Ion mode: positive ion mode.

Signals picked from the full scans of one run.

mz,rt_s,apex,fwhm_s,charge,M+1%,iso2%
102.093,32,1.4e1,6,-,-,-
163.939,32,6.1e0,4,-,-,-
143.961,34,2.6e1,14,-,-,-
186.961,34,2.5e1,5,-,-,-
100.932,34,1.0e1,2,-,-,-
112.961,36,1.0e1,7,-,-,-
128.951,36,3.4e1,8,-,-,-
106.994,36,6.1e0,8,-,-,-
185.987,36,5.1e0,4,-,-,-
117.934,38,2.3e1,9,-,-,-
100.933,38,8.1e0,3,-,-,-
102.088,38,1.0e1,3,-,-,-
184.977,38,1.0e1,3,-,-,-
118.950,40,1.1e1,6,-,-,-
135.946,40,1.2e1,5,-,-,-
146.163,41,4.0e1,3,-,-,-
100.026,42,5.6e1,4,-,-,-
525.902,42,5.5e1,3,-,-,-
556.853,42,4.9e1,2,-,-,-
411.921,42,4.8e1,4,-,-,-
701.789,42,4.8e1,3,-,-,-
756.840,42,3.7e1,3,-,-,-
387.881,42,2.8e1,3,-,-,-
152.040,42,2.5e1,3,-,-,-
130.014,42,2.1e1,4,-,-,-
496.906,43,4.7e1,4,-,-,-
232.924,43,3.4e1,3,-,-,-
482.847,43,2.9e1,4,-,-,-
582.889,43,2.6e1,3,-,-,-
156.013,43,1.6e1,4,-,-,-
127.022,43,1.2e1,4,-,-,-
927.793,43,1.1e1,3,-,-,-
796.826,43,1.1e1,3,-,-,-
555.852,43,4.9e1,4,-,-,-
243.016,43,4.6e1,3,-,-,-
256.940,43,4.2e1,3,-,-,-
244.876,43,4.0e1,3,-,-,-
123.042,43,3.9e1,4,-,-,-
110.265,43,3.0e1,3,-,-,-
105.004,43,2.9e1,4,-,-,-
186.958,43,2.0e1,5,-,-,-
145.943,43,1.9e1,3,-,-,-
369.870,43,1.3e1,3,-,-,-
901.771,43,1.2e1,3,-,-,-
110.310,43,1.0e1,3,-,-,-
300.904,44,4.4e1,4,-,-,-
116.983,44,2.4e1,3,-,-,-
149.954,44,2.3e1,4,-,-,-
500.911,44,1.6e1,4,-,-,-
1107.492,46,5.0e1,3,-,-,-
1149.471,47,4.1e1,3,-,-,-
1326.361,47,4.1e1,3,-,-,-
1572.267,47,3.5e1,3,-,-,-
1366.358,47,5.3e1,3,-,-,-
1190.425,47,5.2e1,3,-,-,-
1352.380,47,4.8e1,3,-,-,-
1252.401,47,4.4e1,3,-,-,-
1075.484,47,4.4e1,2,-,-,-
1201.416,47,4.1e1,2,-,-,-
1419.326,47,3.4e1,3,-,-,-
720.605,48,4.3e1,4,-,-,-
866.590,48,4.2e1,3,-,-,-
1291.390,48,4.1e1,2,-,-,-
1209.423,48,3.6e1,3,-,-,-
120.066,51,3.6e1,3,-,-,-
203.055,52,5.6e1,4,-,-,-
114.972,53,8.1e0,4,-,-,-
166.912,54,1.6e1,4,-,-,-
161.092,56,3.6e1,3,-,-,-
441.101,56,4.0e1,3,-,-,-
204.088,56,3.2e1,3,-,-,-
541.632,57,4.9e1,2,-,-,-
219.098,57,3.7e1,2,-,-,-
133.061,57,2.9e1,5,-,-,-
134.044,57,5.1e1,6,-,-,-
337.085,57,4.1e1,4,-,-,-
776.115,57,3.2e1,6,-,-,-
115.039,57,2.5e1,5,-,-,-
432.172,57,2.3e1,4,-,-,-
721.075,58,2.6e1,2,-,-,-
645.143,58,2.1e1,5,-,-,-
837.115,58,5.7e1,5,-,-,-
859.120,58,4.4e1,6,-,-,-
265.016,58,3.7e1,4,-,-,-
463.058,59,2.2e1,4,-,-,-
210.944,59,3.0e1,5,-,-,-
494.005,59,1.4e1,7,-,-,-
495.015,60,3.3e1,5,-,-,-
499.114,60,3.3e1,4,-,-,-
105.111,60,1.0e1,2,-,-,-
503.215,60,9.8e0,4,-,-,-
533.055,61,2.0e1,7,-,-,-
110.007,61,7.1e0,5,-,-,-
264.021,61,1.8e1,6,-,-,-
455.124,61,1.3e1,3,-,-,-
143.028,61,8.0e0,5,-,-,-
203.048,62,6.7e0,6,-,-,-
141.959,63,2.2e1,6,-,-,-
114.971,64,6.1e0,4,-,-,-
231.968,64,2.1e1,5,-,-,-
265.019,64,1.9e1,5,-,-,-
333.964,64,1.4e1,5,-,-,-
143.036,65,1.1e1,4,-,-,-
105.110,65,8.8e0,7,-,-,-
143.952,65,8.1e0,6,-,-,-
277.028,66,4.1e1,6,-,-,-
187.976,66,6.5e0,5,-,-,-
322.970,66,4.2e1,10,-,-,-
321.968,66,2.8e1,7,-,-,-
293.000,66,1.7e1,8,-,-,-
159.945,66,1.0e1,5,-,-,-
322.964,67,3.7e1,7,-,-,-
205.950,67,3.2e1,5,-,-,-
147.081,67,1.7e1,3,-,-,-
101.024,67,1.1e1,5,-,-,-
361.989,70,1.0e1,3,-,-,-
145.048,70,5.1e0,9,-,-,-
276.120,70,4.9e1,5,-,-,-
230.986,70,1.1e1,6,-,-,-
129.022,71,8.9e0,5,-,-,-
148.059,72,2.3e1,7,-,-,-
130.964,72,1.9e1,4,-,-,-
102.091,72,1.2e1,7,-,-,-
150.076,72,6.8e0,4,-,-,-
158.966,73,2.5e1,4,-,-,-
141.961,73,4.5e1,7,1,12,-
264.007,73,5.1e0,4,-,-,-
514.108,74,1.3e1,4,-,-,-
396.030,74,1.4e1,5,-,-,-
186.960,75,1.0e1,3,-,-,-
407.000,75,7.7e0,5,-,-,-
139.030,75,6.1e0,8,-,-,-
277.106,75,3.8e1,4,-,-,-
118.944,75,8.4e0,5,-,-,-
152.056,76,5.2e1,5,-,-,-
128.953,76,3.5e1,14,-,-,-
157.015,77,2.0e1,6,-,-,-
145.966,77,1.8e1,3,-,-,-
102.094,77,9.1e0,4,-,-,-
130.049,78,2.2e1,7,-,-,-
130.094,78,2.0e1,4,-,-,-
281.046,78,6.3e0,4,-,-,-
136.064,78,5.1e1,3,-,-,-
365.086,78,1.8e1,4,-,-,-
115.043,78,1.7e1,6,-,-,-
233.113,78,1.2e1,3,-,-,-
146.094,79,5.6e1,4,-,-,-
112.049,79,3.5e1,2,-,-,-
243.968,79,7.1e0,4,-,-,-
184.976,79,5.1e0,6,-,-,-
124.045,79,1.1e1,4,-,-,-
112.960,79,7.1e0,3,-,-,-
364.061,80,4.4e1,3,-,-,-
139.977,80,7.1e0,5,-,-,-
135.944,82,7.1e0,4,-,-,-
141.959,82,5.3e1,17,-,-,-
115.039,82,1.7e1,9,-,-,-
462.987,82,1.5e1,3,-,-,-
403.971,82,6.1e0,8,-,-,-
111.032,83,7.5e0,5,-,-,-
118.943,83,6.1e0,3,-,-,-
158.962,84,3.6e1,10,-,-,-
102.056,84,8.1e0,3,-,-,-
113.961,85,2.8e1,3,-,-,-
130.967,85,2.0e1,15,-,-,-
134.043,85,1.4e1,6,-,-,-
123.060,85,7.1e0,7,-,-,-
186.964,85,7.0e0,4,-,-,-
104.053,86,2.9e1,4,-,-,-
277.029,86,2.4e1,3,-,-,-
117.938,86,1.5e1,3,-,-,-
145.940,86,1.4e1,3,-,-,-
158.004,86,8.1e0,7,-,-,-
303.970,86,1.6e1,2,-,-,-
143.959,87,1.2e1,3,-,-,-
112.955,87,6.1e0,6,-,-,-
213.948,88,1.0e1,6,-,-,-
228.042,88,2.3e1,4,-,-,-
258.950,88,6.1e0,4,-,-,-
104.106,89,1.7e1,6,-,-,-
673.174,90,4.2e1,3,-,-,-
189.125,90,2.8e1,3,-,-,-
407.013,90,2.3e1,4,-,-,-
643.163,90,1.8e1,5,-,-,-
187.108,90,1.7e1,4,-,-,-
492.899,90,1.1e1,4,-,-,-
264.966,90,1.0e1,5,-,-,-
230.989,91,4.3e1,3,-,-,-
201.960,91,3.9e1,6,-,-,-
147.077,91,9.0e0,3,-,-,-
127.040,91,6.1e0,5,-,-,-
229.156,92,5.0e1,6,-,-,-
188.090,92,1.9e1,4,-,-,-
128.955,94,2.7e1,6,-,-,-
130.968,95,2.9e1,8,-,-,-
153.039,95,2.1e1,3,-,-,-
158.963,95,4.7e1,16,-,-,-
130.050,95,4.1e1,8,-,-,-
143.959,96,1.9e1,4,-,-,-
514.121,97,1.0e1,5,-,-,-
130.008,97,9.2e0,4,-,-,-
102.093,98,1.3e1,14,-,-,-
261.050,98,6.1e0,4,-,-,-
228.968,98,4.4e1,4,-,-,-
170.085,98,1.6e1,3,-,-,-
117.933,99,1.2e1,3,-,-,-
138.998,99,8.7e0,6,-,-,-
111.030,100,1.0e1,4,-,-,-
129.019,100,9.9e0,4,-,-,-
143.962,101,2.1e1,2,-,-,-
147.039,101,1.0e1,3,-,-,-
118.942,102,1.1e1,4,-,-,-
112.956,102,8.1e0,8,-,-,-
275.994,102,7.9e0,3,-,-,-
142.960,102,6.1e0,5,-,-,-
145.926,102,1.3e1,4,-,-,-
121.067,103,2.0e1,5,-,-,-
193.932,103,7.1e0,3,-,-,-
106.993,104,5.8e0,5,-,-,-
186.955,105,1.4e1,6,-,-,-
323.075,105,9.1e0,7,-,-,-
147.039,106,8.1e0,3,-,-,-
158.960,107,4.3e1,3,-,-,-
163.938,107,8.1e0,3,-,-,-
118.947,108,7.1e0,3,-,-,-
128.031,109,6.1e0,5,-,-,-
130.051,109,3.9e1,8,-,-,-
514.131,110,2.7e1,7,1,50,-
143.955,110,1.1e1,6,-,-,-
139.024,110,9.1e0,6,-,-,-
644.157,110,1.2e1,4,-,-,-
133.055,110,6.1e0,5,-,-,-
330.063,111,4.3e1,4,-,-,-
102.088,111,9.1e0,8,-,-,-
186.952,111,1.3e1,4,-,-,-
229.152,112,4.8e1,6,-,-,-
229.158,112,3.9e1,9,-,-,-
145.930,112,1.3e1,4,-,-,-
308.080,113,5.2e1,2,-,-,-
614.149,113,4.5e1,4,-,-,-
166.061,113,4.1e1,4,-,-,-
119.050,113,3.4e1,3,-,-,-
334.031,113,1.2e1,3,-,-,-
107.952,113,5.1e0,6,-,-,-
355.074,114,5.3e1,3,-,-,-
152.055,114,3.5e1,2,-,-,-
290.977,114,3.0e1,3,-,-,-
188.999,114,1.2e1,4,-,-,-
145.967,114,1.0e1,3,-,-,-
217.958,114,2.3e1,5,-,-,-
328.146,114,1.8e1,4,-,-,-
290.138,114,1.0e1,4,-,-,-
241.158,115,3.7e1,6,-,-,-
549.236,115,1.1e1,4,-,-,-
115.960,115,7.1e0,4,-,-,-
170.045,116,3.9e1,2,-,-,-
159.028,116,1.4e1,5,-,-,-
205.035,116,2.0e1,4,-,-,-
102.094,116,1.3e1,9,-,-,-
145.923,117,1.0e1,4,-,-,-
139.024,118,7.1e0,8,-,-,-
229.152,120,2.2e1,4,-,-,-
121.063,120,1.8e1,4,-,-,-
148.058,120,7.1e0,5,-,-,-
219.134,120,2.3e1,3,-,-,-
102.091,120,8.1e0,2,-,-,-
186.956,121,1.9e1,6,-,-,-
111.021,121,1.0e1,10,-,-,-
113.966,121,4.8e1,16,-,-,-
130.968,121,3.3e1,19,-,-,-
116.074,122,1.8e1,3,-,-,-
102.018,122,1.1e1,4,-,-,-
137.047,124,1.7e1,3,-,-,-
186.071,124,8.1e0,5,-,-,-
275.888,124,7.1e0,6,-,-,-
322.073,125,8.1e0,4,-,-,-
112.951,126,7.2e0,6,-,-,-
261.142,127,3.9e1,3,-,-,-
117.940,127,1.2e1,4,-,-,-
113.963,127,5.3e1,6,-,-,-
333.180,129,1.0e1,2,-,-,-
117.934,129,1.0e1,6,-,-,-
112.960,130,9.9e0,6,-,-,-
143.966,131,9.9e0,4,-,-,-
568.132,133,3.9e1,3,-,-,-
154.998,133,1.3e1,7,-,-,-
157.041,133,6.1e0,3,-,-,-
186.959,133,2.8e1,5,-,-,-
111.021,133,1.7e1,5,-,-,-
156.970,134,7.6e0,4,-,-,-
159.972,136,6.1e0,7,-,-,-
253.126,136,6.1e0,5,-,-,-
123.044,136,7.1e0,3,-,-,-
110.019,136,6.1e0,5,-,-,-
208.944,136,5.1e0,4,-,-,-
128.953,137,4.3e1,30,-,-,-
102.018,137,1.2e1,3,-,-,-
143.962,137,6.1e0,3,-,-,-
186.953,137,2.3e1,5,-,-,-
102.011,137,9.6e0,6,-,-,-
236.935,137,7.1e0,4,-,-,-
158.960,138,5.5e1,4,-,-,-
111.986,138,1.1e1,4,-,-,-
115.962,138,6.1e0,6,-,-,-
347.190,139,1.0e1,3,-,-,-
132.100,139,5.1e0,4,-,-,-
101.046,140,6.1e0,3,-,-,-
189.122,140,2.7e1,3,-,-,-
147.082,141,7.1e0,7,-,-,-
186.955,141,2.3e1,3,-,-,-
130.004,141,9.7e0,7,-,-,-
139.033,142,1.2e1,4,-,-,-
102.092,143,1.2e1,6,-,-,-
155.975,143,5.1e0,4,-,-,-
158.005,143,2.5e1,18,-,-,-
102.013,144,1.8e1,5,-,-,-
114.974,144,1.1e1,6,-,-,-
156.971,144,1.1e1,3,-,-,-
535.123,146,1.0e1,4,-,-,-
120.077,147,5.1e0,5,-,-,-
281.107,148,1.0e1,4,-,-,-
130.004,148,9.1e0,5,-,-,-
111.980,149,1.6e1,9,-,-,-
145.931,149,1.3e1,6,-,-,-
117.966,149,8.1e0,3,-,-,-
116.972,149,8.1e0,5,-,-,-
110.019,149,7.1e0,5,-,-,-
434.169,150,1.5e1,4,-,-,-
128.955,150,4.1e1,7,-,-,-
115.966,150,1.4e1,7,-,-,-
159.968,150,1.1e1,4,-,-,-
111.019,151,1.9e1,8,-,-,-
154.995,151,1.0e1,6,-,-,-
131.049,153,4.0e1,4,-,-,-
103.053,154,2.7e1,2,-,-,-
338.105,154,2.4e1,2,-,-,-
117.930,154,8.1e0,5,-,-,-
114.967,156,1.1e1,3,-,-,-
112.960,158,1.3e1,4,-,-,-
155.001,158,1.4e1,5,-,-,-
130.010,158,1.3e1,8,-,-,-
157.132,159,1.3e1,4,-,-,-
132.103,160,6.1e0,5,-,-,-
110.017,161,1.6e1,3,-,-,-
114.975,161,1.1e1,4,-,-,-
114.970,162,1.6e1,4,-,-,-
145.929,162,1.6e1,6,-,-,-
111.022,163,1.6e1,6,-,-,-
112.956,163,1.5e1,6,-,-,-
308.088,163,2.7e1,4,-,-,-
422.159,163,1.3e1,2,-,-,-
143.962,163,6.1e0,4,-,-,-
173.132,164,2.2e1,4,-,-,-
154.977,166,1.1e1,4,-,-,-
102.015,166,8.5e0,2,-,-,-
130.004,167,1.4e1,7,-,-,-
159.030,168,2.5e1,3,-,-,-
112.015,168,8.1e0,9,-,-,-
169.979,168,6.1e0,3,-,-,-
113.967,169,5.7e1,6,-,-,-
128.952,169,4.3e1,15,-,-,-
116.974,169,7.1e0,4,-,-,-
102.091,170,1.1e1,3,-,-,-
259.042,171,2.6e1,4,-,-,-
132.102,171,2.1e1,3,-,-,-
112.012,171,1.0e1,3,-,-,-
203.140,172,5.7e1,3,-,-,-
233.150,172,5.2e1,3,-,-,-
100.508,173,7.9e0,6,-,-,-
102.096,173,1.3e1,3,-,-,-
171.994,173,7.2e0,5,-,-,-
159.965,173,6.1e0,5,-,-,-
117.931,174,6.1e0,4,-,-,-
102.014,174,1.7e1,9,-,-,-
142.964,175,6.1e0,5,-,-,-
141.956,175,4.6e1,5,-,-,-
360.218,175,1.3e1,3,-,-,-
342.209,176,2.9e1,4,-,-,-
328.196,176,1.2e1,3,-,-,-
143.959,176,6.1e0,4,-,-,-
241.869,176,5.2e0,6,-,-,-
128.952,176,4.8e1,29,-,-,-
135.101,177,1.4e1,3,-,-,-
350.061,177,1.2e1,4,-,-,-
110.018,177,9.0e0,8,-,-,-
185.031,177,5.1e0,3,-,-,-
102.089,179,1.2e1,3,-,-,-
117.932,180,7.1e0,5,-,-,-
159.964,180,7.9e0,4,-,-,-
182.983,180,6.1e0,5,-,-,-
130.007,181,1.3e1,5,-,-,-
154.994,181,1.3e1,5,-,-,-
184.972,182,1.0e1,4,-,-,-
139.024,182,7.1e0,5,-,-,-
145.932,182,1.3e1,4,-,-,-
139.984,182,6.1e0,4,-,-,-
298.096,183,5.6e1,4,-,-,-
298.103,183,4.1e1,4,-,-,-
111.980,184,1.9e1,10,-,-,-
100.508,185,8.1e0,6,-,-,-
